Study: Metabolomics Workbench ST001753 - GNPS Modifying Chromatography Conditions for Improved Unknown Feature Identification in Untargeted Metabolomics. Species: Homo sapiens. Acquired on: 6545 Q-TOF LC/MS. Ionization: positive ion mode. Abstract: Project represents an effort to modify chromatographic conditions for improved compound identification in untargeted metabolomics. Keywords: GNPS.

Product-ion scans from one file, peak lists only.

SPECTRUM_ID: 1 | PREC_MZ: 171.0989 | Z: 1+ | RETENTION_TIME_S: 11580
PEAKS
• 51.9406 342
• 52.9403 233
• 96.9370 131
• 97.9400 999
• 97.9720 33
• 105.0681 419
• 108.0801 269
• 142.0774 408

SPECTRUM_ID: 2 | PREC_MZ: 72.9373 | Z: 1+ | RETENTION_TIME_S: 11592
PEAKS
• 41.0379 116
• 43.0169 123
• 44.0131 467
• 44.0496 378
• 45.0329 358
• 45.0529 474
• 55.9340 999
• 57.0574 154
• 58.2963 37
• 70.0657 211
• 72.9366 999

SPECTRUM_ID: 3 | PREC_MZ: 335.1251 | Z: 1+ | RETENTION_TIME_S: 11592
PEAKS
• 74.0938 196
• 85.1013 147
• 90.9778 246
• 100.1106 72
• 134.9998 138
• 167.1018 294
• 256.2099 16
• 288.9965 119
• 289.1216 49
• 289.1758 8
• 335.1262 999

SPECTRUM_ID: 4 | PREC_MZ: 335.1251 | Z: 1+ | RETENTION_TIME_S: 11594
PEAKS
• 45.0343 264
• 90.9763 88
• 91.0535 25
• 108.9841 100
• 151.1156 89
• 221.0195 75
• 227.1807 160
• 227.2359 10
• 246.9606 82
• 248.0104 52
• 255.8652 88
• 258.9879 68
• 275.0829 107
• 275.1161 7
• 289.7437 32
• 303.2311 99
• 333.1588 50
• 335.1266 999

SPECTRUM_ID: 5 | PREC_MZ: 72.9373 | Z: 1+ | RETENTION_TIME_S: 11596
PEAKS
• 41.0251 121
• 41.0384 237
• 42.0341 111
• 43.0176 251
• 43.0854 25
• 44.0505 898
• 44.2644 44
• 44.9971 62
• 45.0352 391
• 45.0531 175
• 45.0720 36
• 45.0826 43
• 55.9342 648
• 56.0493 130
• 57.0563 378
• 70.1854 39
• 72.9375 999

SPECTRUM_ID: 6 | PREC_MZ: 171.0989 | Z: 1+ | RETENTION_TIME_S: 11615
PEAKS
• 51.9401 177
• 52.9397 490
• 55.0530 735
• 69.0684 426
• 72.0417 417
• 97.9360 999
• 97.9716 23
• 126.8756 114
• 127.0423 498
• 143.0731 137

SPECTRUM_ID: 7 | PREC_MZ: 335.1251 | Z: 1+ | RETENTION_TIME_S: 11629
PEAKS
• 64.9791 41
• 91.0558 30
• 93.0679 170
• 267.0889 65
• 272.2303 328
• 272.2911 14
• 303.2230 230
• 317.2045 184
• 335.1257 999

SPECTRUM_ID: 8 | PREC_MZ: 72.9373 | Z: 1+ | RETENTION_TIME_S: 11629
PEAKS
• 43.0181 151
• 43.0375 49
• 44.0488 113
• 44.4127 23
• 45.0341 999
• 45.0546 27
• 45.0662 22
• 46.0659 121
• 55.9346 645
• 56.0399 23
• 72.9367 983

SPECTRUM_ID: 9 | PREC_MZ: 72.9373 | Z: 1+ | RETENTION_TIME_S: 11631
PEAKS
• 41.0376 36
• 42.0351 21
• 43.0174 236
• 43.0526 81
• 43.1881 20
• 44.0129 95
• 44.0499 349
• 44.1719 32
• 44.9973 86
• 45.0337 643
• 55.9345 798
• 57.0583 116
• 72.9371 999

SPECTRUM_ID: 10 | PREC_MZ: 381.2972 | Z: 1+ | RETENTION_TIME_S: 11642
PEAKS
• 45.9830 25
• 169.0823 18
• 177.0883 123
• 186.0042 136
• 187.1166 70
• 305.1211 66
• 312.2371 104
• 321.2743 129
• 324.0652 64
• 333.0461 156
• 334.0816 117
• 350.2183 206
• 381.2978 999

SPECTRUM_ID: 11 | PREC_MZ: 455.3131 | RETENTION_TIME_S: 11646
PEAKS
• 90.9757 58
• 93.0304 43
• 100.1109 103
• 171.0034 19
• 172.8604 31
• 265.8251 13
• 273.7898 20
• 308.9092 8
• 315.1540 36
• 318.7887 147
• 319.7847 26
• 320.7945 13
• 329.1620 33
• 349.8356 13
• 365.7837 27
• 409.7905 35
• 410.1375 26
• 412.0967 51
• 414.2090 10
• 455.3114 999

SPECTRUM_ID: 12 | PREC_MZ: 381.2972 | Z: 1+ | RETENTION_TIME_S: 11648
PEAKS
• 57.0709 126
• 64.9785 596
• 88.9745 607
• 91.0538 927
• 91.0841 53
• 91.9783 700
• 138.1330 872
• 190.0055 269
• 247.2388 274
• 277.8236 493
• 349.2005 175
• 350.2685 720
• 381.2936 999

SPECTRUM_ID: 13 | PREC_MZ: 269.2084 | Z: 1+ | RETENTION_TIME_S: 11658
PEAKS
• 57.0683 41
• 73.0382 299
• 79.0524 302
• 83.0850 204
• 109.0634 123
• 113.0612 446
• 132.9879 308
• 150.9346 361
• 150.9866 20
• 166.9192 332
• 166.9772 13
• 207.0477 126
• 226.2440 98
• 239.0555 255
• 269.2069 999

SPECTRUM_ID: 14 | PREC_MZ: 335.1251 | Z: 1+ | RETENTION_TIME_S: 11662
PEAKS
• 64.9775 394
• 83.0856 91
• 99.0425 133
• 109.1267 18
• 117.9549 142
• 167.8653 137
• 167.8998 13
• 175.1180 49
• 201.0873 113
• 203.1081 42
• 240.1279 38
• 258.9999 36
• 269.0536 69
• 279.0585 40
• 289.8701 105
• 335.1240 999

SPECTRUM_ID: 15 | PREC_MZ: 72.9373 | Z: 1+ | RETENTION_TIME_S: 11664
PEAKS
• 41.0401 45
• 42.0354 125
• 43.0184 173
• 43.0376 50
• 44.0504 672
• 45.0149 36
• 45.0344 224
• 45.0513 37
• 46.0647 65
• 55.9351 999
• 56.0488 128
• 57.0577 71
• 71.0687 136
• 72.9368 830

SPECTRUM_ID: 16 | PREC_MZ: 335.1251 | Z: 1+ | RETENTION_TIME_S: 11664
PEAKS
• 64.9750 94
• 88.9755 29
• 90.9774 373
• 91.0173 14
• 91.0522 33
• 99.9850 138
• 102.0619 24
• 149.0190 83
• 171.9753 46
• 188.9144 62
• 190.1263 317
• 223.9111 40
• 237.2200 166
• 243.2582 41
• 256.8677 172
• 261.1472 275
• 289.1273 349
• 303.0337 85
• 303.0697 12
• 303.1236 384
• 303.2228 295
• 303.2902 13
• 317.2063 167
• 335.1244 999

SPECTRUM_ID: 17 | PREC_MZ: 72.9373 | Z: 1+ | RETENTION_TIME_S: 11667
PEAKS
• 43.0183 140
• 44.0504 232
• 45.0333 346
• 45.0636 12
• 46.0649 123
• 55.9343 521
• 55.9622 12
• 72.9369 999

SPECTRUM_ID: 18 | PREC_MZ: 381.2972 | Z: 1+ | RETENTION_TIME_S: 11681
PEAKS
• 57.0698 390
• 64.9779 292
• 90.9742 460
• 91.0029 15
• 109.0998 77
• 111.1190 108
• 147.0766 31
• 179.1023 62
• 185.1594 67
• 196.0059 240
• 234.9165 426
• 235.0248 87
• 257.1476 199
• 305.1859 21
• 310.1591 309
• 334.0764 21
• 379.7260 69
• 381.2932 999

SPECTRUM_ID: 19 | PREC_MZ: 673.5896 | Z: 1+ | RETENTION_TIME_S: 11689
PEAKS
• 91.0558 38
• 190.1241 61
• 190.1722 7
• 231.1965 12
• 305.2434 178
• 305.6658 5
• 306.2495 57
• 370.3513 15
• 465.8871 6
• 495.7208 7
• 537.8246 16
• 568.2327 24
• 571.4252 5
• 617.4577 21
• 641.3321 13
• 673.5868 999

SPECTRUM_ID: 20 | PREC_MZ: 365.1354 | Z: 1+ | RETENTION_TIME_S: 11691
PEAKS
• 64.9755 7
• 126.0535 92
• 160.9693 18
• 185.0383 27
• 197.1132 101
• 221.1202 51
• 261.9037 42
• 262.1789 51
• 265.2165 15
• 275.3354 40
• 275.8023 46
• 303.1605 8
• 305.1519 83
• 319.1438 42
• 365.1335 999

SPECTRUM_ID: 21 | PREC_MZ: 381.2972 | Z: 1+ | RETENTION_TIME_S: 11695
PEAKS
• 64.9762 999
• 74.0952 531
• 85.1000 123
• 90.9735 63
• 123.0418 149
• 131.0844 445
• 131.1161 23
• 153.0473 70
• 191.1757 291
• 255.1929 277
• 269.1805 75
• 333.7563 33
• 335.1707 196
• 336.1987 148
• 337.2016 153
• 345.1299 221
• 349.0114 127
• 349.2278 767
• 349.2994 30
• 378.7313 209

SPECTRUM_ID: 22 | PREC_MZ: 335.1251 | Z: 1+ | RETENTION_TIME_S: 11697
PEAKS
• 156.0783 128
• 242.8842 145
• 258.9891 77
• 261.0883 31
• 288.0999 85
• 289.1259 149
• 304.7720 36
• 335.1267 999

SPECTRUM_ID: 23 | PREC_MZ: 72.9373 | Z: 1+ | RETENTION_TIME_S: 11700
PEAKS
• 42.0342 336
• 42.4115 51
• 43.0192 174
• 44.0132 55
• 44.0498 940
• 44.2852 33
• 44.9962 33
• 45.0339 486
• 45.0470 143
• 45.1970 29
• 55.9348 964
• 57.0563 143
• 58.0392 24
• 71.0738 23
• 72.9372 999

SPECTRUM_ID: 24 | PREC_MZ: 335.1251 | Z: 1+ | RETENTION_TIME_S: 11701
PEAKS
• 58.9621 293
• 58.9964 11
• 90.9754 359
• 91.0128 19
• 127.0529 263
• 154.0307 124
• 173.0512 75
• 198.1291 210
• 203.0247 72
• 221.9267 64
• 288.9976 37
• 289.8710 114
• 303.1939 139
• 335.1259 999

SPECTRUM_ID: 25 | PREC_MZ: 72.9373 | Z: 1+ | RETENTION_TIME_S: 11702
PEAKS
• 41.0383 87
• 42.0330 320
• 43.0181 109
• 44.0128 269
• 44.0489 329
• 45.0337 500
• 45.0607 12
• 45.2202 43
• 55.9341 479
• 56.0471 115
• 70.0637 112
• 72.9372 999

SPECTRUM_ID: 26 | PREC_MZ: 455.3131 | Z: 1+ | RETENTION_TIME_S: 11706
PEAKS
• 57.0691 72
• 121.9274 12
• 188.0389 83
• 188.0969 5
• 205.8661 9
• 291.1992 64
• 318.7911 129
• 318.8777 10
• 319.7959 81
• 336.2127 51
• 364.7860 30
• 387.1965 57
• 408.7932 91
• 455.3128 999

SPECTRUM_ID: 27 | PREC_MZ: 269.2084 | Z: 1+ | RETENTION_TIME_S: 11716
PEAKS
• 55.9337 591
• 69.0696 999
• 121.0975 188
• 134.0192 276
• 209.1917 350
• 223.1771 210
• 233.2739 95
• 237.1116 170
• 252.1043 529

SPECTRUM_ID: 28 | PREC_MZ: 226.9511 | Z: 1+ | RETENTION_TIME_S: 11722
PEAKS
• 89.0590 58
• 90.9773 999
• 107.9910 128
• 137.0086 92
• 147.0142 56
• 167.0202 207
• 183.0974 55
• 213.1976 31

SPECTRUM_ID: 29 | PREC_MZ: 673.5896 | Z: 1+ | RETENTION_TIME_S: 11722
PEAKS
• 75.0153 27
• 80.9522 22
• 87.0424 34
• 89.0597 30
• 95.0825 43
• 115.0718 6
• 226.9457 21
• 243.2077 42
• 255.1894 37
• 288.2511 22
• 305.2442 108
• 306.2504 16
• 369.3455 23
• 370.3565 47
• 421.7502 10
• 449.1549 35
• 460.8635 32
• 469.8301 37
• 512.8938 37
• 537.1826 23
• 551.8032 8
• 673.5884 999

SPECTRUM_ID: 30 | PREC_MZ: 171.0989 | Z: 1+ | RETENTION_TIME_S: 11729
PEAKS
• 45.0344 305
• 59.0479 671
• 68.0260 147
• 75.0252 460
• 94.9660 99
• 97.9380 999
• 143.0851 146

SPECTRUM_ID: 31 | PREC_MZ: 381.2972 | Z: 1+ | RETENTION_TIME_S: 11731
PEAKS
• 80.9480 167
• 97.0228 124
• 121.0665 999
• 145.0976 158
• 158.9634 185
• 174.8325 82
• 209.0735 60
• 216.2189 76
• 237.1085 74
• 247.9601 371
• 261.9322 507
• 261.9865 23
• 263.8204 308
• 317.2154 110
• 381.2968 998

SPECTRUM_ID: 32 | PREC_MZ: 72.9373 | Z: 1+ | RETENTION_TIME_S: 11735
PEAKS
• 41.0380 82
• 42.0337 328
• 42.0802 22
• 42.1646 31
• 42.5057 19
• 43.0171 71
• 44.0495 619
• 44.1324 18
• 45.0345 746
• 45.1410 17
• 45.1907 51
• 55.9351 497
• 57.0575 106
• 70.0660 164
• 72.9373 999

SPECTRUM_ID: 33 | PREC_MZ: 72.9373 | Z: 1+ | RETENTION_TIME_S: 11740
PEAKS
• 41.0392 113
• 41.1580 16
• 42.0337 200
• 44.0498 210
• 45.0335 793
• 54.9475 25
• 55.0542 98
• 55.9346 520
• 56.0496 184
• 57.0577 234
• 72.9373 999

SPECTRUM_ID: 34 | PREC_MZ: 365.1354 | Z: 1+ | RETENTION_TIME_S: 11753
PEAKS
• 86.0947 163
• 86.1211 11
• 90.9774 144
• 153.0536 36
• 160.0865 117
• 160.1340 5
• 217.1033 125
• 226.1695 42
• 243.1003 119
• 247.8044 128
• 247.8683 5
• 262.2068 36
• 275.7913 30
• 307.2313 118
• 307.2686 215
• 333.2422 192
• 333.2998 20
• 365.1345 999

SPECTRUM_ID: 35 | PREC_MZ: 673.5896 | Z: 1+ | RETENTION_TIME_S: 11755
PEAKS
• 89.0599 68
• 90.9729 13
• 123.1154 29
• 137.1290 11
• 226.9486 69
• 255.1868 40
• 282.2676 11
• 305.1585 16
• 305.2425 144
• 306.0982 11
• 306.2432 36
• 367.3341 28
• 369.3449 42
• 399.6535 5
• 408.1517 12
• 428.2124 17
• 453.9929 46
• 460.8655 42
• 469.7905 14
• 574.5510 25
• 624.3085 7
• 627.3806 12
• 673.5864 999

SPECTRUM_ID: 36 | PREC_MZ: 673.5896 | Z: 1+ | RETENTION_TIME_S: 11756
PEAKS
• 106.0823 41
• 226.9501 34
• 232.1190 12
• 305.2429 205
• 306.8954 8
• 369.3535 5
• 408.1187 40
• 490.8508 18
• 545.3006 25
• 673.5863 999

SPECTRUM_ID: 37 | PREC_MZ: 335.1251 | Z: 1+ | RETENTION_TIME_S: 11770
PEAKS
• 58.9615 190
• 58.9889 16
• 130.9627 92
• 133.0997 138
• 143.0869 16
• 189.0189 50
• 205.0826 61
• 228.9177 57
• 253.0460 42
• 262.1388 25
• 317.2117 46
• 335.1225 999

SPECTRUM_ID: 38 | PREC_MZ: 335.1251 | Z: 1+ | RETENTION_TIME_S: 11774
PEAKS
• 64.9780 96
• 139.0716 87
• 139.1459 192
• 153.0287 71
• 171.0995 67
• 201.0965 52
• 260.8403 289
• 260.8902 15
• 267.0916 98
• 274.8566 71
• 303.1234 128
• 303.1906 50
• 323.8028 87
• 335.1235 999

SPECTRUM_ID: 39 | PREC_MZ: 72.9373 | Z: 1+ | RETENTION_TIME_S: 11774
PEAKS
• 43.0176 51
• 44.0126 140
• 44.3508 24
• 45.0323 107
• 45.0540 44
• 55.9348 865
• 72.9372 999

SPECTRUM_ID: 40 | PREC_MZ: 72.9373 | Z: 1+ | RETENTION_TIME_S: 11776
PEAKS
• 41.0377 43
• 42.0344 249
• 43.0170 46
• 43.0304 246
• 43.0544 184
• 44.0502 568
• 45.0341 999
• 45.0533 167
• 55.8481 45
• 55.9346 57
• 56.4204 25
• 57.0571 91
• 58.0236 122
• 58.0578 28
• 70.0647 203
• 71.0657 83
• 72.9367 870

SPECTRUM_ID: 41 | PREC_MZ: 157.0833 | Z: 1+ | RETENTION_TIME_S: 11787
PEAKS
• 52.9486 999
• 53.0022 253
• 55.0537 572
• 83.9275 123
• 84.9455 161
• 85.0647 24
• 94.9401 279
• 96.9370 263
• 109.0464 314
• 124.9423 92

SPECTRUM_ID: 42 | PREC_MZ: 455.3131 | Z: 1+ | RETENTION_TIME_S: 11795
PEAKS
• 64.9775 30
• 83.0856 128
• 103.0336 11
• 123.0090 103
• 154.0513 123
• 169.0480 40
• 189.0385 62
• 189.0863 45
• 189.1146 6
• 253.1017 60
• 263.1945 87
• 296.0163 31
• 315.1506 17
• 329.1687 41
• 340.9961 13
• 345.1123 45
• 353.0256 41
• 364.6916 31
• 364.7899 15
• 365.7821 9
• 366.9771 21
• 423.7805 63
• 452.4003 28
• 455.3132 999

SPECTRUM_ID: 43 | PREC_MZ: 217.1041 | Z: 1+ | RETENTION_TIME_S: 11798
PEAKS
• 55.9345 469
• 61.0083 999
• 67.9341 65
• 80.9436 77
• 81.0706 232
• 84.9349 498
• 90.9770 320
• 116.9628 720
• 156.8676 790
• 157.8659 32
• 161.0942 240
• 170.9354 106
• 184.8591 602
• 199.1450 649
• 217.1023 975

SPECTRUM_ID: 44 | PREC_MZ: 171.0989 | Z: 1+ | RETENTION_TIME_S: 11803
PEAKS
• 55.0541 146
• 68.9433 93
• 79.9516 245
• 85.0631 759
• 86.9458 31
• 96.9365 999
• 96.9755 32
• 97.9389 764
• 97.9752 33
• 110.0935 246
• 144.0786 499
• 156.1227 131

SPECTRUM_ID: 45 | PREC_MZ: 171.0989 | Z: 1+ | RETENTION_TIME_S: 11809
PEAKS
• 52.9468 233
• 53.9469 449
• 55.0544 999
• 59.0377 332
• 84.0431 379
• 97.9375 189
• 142.0744 235
• 143.0771 280

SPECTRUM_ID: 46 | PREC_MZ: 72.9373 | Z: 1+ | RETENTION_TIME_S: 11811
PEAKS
• 42.0341 504
• 42.0597 13
• 43.0182 298
• 43.0420 19
• 44.0132 360
• 44.0500 427
• 45.0155 77
• 45.0333 389
• 45.0531 269
• 46.2948 33
• 55.9348 567
• 56.0483 50
• 57.0328 247
• 57.0636 14
• 72.9370 999

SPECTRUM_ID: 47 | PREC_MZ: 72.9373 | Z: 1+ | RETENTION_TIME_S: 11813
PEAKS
• 41.0390 94
• 42.0333 22
• 44.0495 910
• 45.0334 765
• 46.0649 205
• 55.0548 82
• 55.9346 679
• 57.0571 203
• 58.0637 249
• 72.9372 999

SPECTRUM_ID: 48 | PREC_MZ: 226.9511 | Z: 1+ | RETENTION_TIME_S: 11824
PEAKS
• 61.0407 116
• 67.0526 85
• 90.9427 25
• 90.9768 999
• 107.0847 21
• 122.9726 38
• 137.0073 103
• 138.0089 39
• 167.0187 57
• 197.0286 215

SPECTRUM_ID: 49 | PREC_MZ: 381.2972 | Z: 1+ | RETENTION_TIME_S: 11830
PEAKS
• 45.0335 44
• 85.1000 58
• 90.9759 385
• 90.9994 25
• 91.0189 18
• 153.0491 86
• 153.0659 21
• 185.0575 248
• 215.0595 33
• 237.1192 76
• 246.1007 113
• 268.7619 135
• 281.2142 11
• 287.0025 54
• 349.1346 61
• 381.2974 999

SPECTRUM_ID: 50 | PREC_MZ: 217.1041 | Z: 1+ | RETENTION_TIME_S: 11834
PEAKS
• 67.9341 90
• 69.0686 449
• 80.9445 310
• 89.9381 492
• 119.0679 453
• 140.8708 583
• 156.8671 999
• 170.8615 90
• 184.8552 453
• 184.9493 94
• 186.9642 379
• 217.1023 344

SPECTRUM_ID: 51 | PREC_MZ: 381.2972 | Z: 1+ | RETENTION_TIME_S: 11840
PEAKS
• 45.0323 386
• 73.0386 182
• 124.0124 293
• 135.1151 295
• 255.1286 16
• 275.8121 232
• 278.2119 371
• 278.2509 24
• 303.1880 116
• 318.8077 95
• 336.1706 175
• 354.1534 72
• 381.3003 999
